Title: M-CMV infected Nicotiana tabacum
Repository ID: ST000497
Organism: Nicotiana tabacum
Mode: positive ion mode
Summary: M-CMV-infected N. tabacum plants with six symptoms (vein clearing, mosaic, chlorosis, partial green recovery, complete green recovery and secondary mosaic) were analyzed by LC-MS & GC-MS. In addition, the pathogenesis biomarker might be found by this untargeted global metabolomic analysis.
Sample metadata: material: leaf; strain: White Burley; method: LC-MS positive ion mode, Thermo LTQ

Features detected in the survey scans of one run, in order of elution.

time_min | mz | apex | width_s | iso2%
5.13 | 768.3 | 1.1e4 | 7 | -
5.13 | 764.8 | 1.1e4 | 3 | -
5.13 | 550.5 | 1.1e4 | 5 | -
5.14 | 757.2 | 4.6e4 | 2 | -
5.14 | 759.1 | 3.1e4 | 2 | -
5.14 | 799.7 | 3.0e4 | 2 | -
5.14 | 372.4 | 3.0e4 | 2 | -
5.14 | 882.2 | 2.8e4 | 5 | -
5.14 | 668.2 | 2.8e4 | 3 | -
5.14 | 231.2 | 2.8e4 | 2 | -
5.14 | 794.4 | 2.5e4 | 3 | -
5.14 | 414.3 | 2.4e4 | 2 | -
5.14 | 489.5 | 2.0e4 | 2 | -
5.14 | 419.3 | 1.8e4 | 4 | -
5.14 | 861.6 | 1.1e4 | 6 | -
5.15 | 357.4 | 5.2e4 | 2 | -
5.15 | 217.2 | 4.3e4 | 2 | -
5.15 | 239.2 | 3.1e4 | 2 | -
5.15 | 607.7 | 2.5e4 | 5 | -
5.15 | 269.3 | 2.2e4 | 2 | -
5.15 | 310.5 | 2.1e4 | 4 | -
5.15 | 654.5 | 1.5e4 | 10 | -
5.15 | 691.8 | 1.3e4 | 6 | -
5.15 | 903.2 | 1.2e4 | 4 | -
5.15 | 617.5 | 6.1e4 | 2 | -
5.15 | 257.3 | 2.5e4 | 3 | -
5.15 | 256.3 | 1.7e4 | 5 | -
5.15 | 697.4 | 1.7e4 | 5 | -
5.15 | 686.6 | 1.4e4 | 6 | -
5.15 | 835.4 | 1.3e4 | 3 | -
5.15 | 90.1 | 1.2e4 | 15 | -
5.15 | 581.4 | 1.1e4 | 3 | -
5.16 | 713.2 | 4.8e4 | 3 | -
5.16 | 443.2 | 2.5e4 | 2 | -
5.16 | 625.6 | 1.3e4 | 5 | -
5.16 | 977.2 | 1.2e4 | 3 | -
5.16 | 442.6 | 1.2e4 | 12 | -
5.16 | 969.3 | 1.0e4 | 5 | -
5.17 | 701.5 | 4.4e4 | 2 | -
5.17 | 553.5 | 3.0e4 | 3 | 26
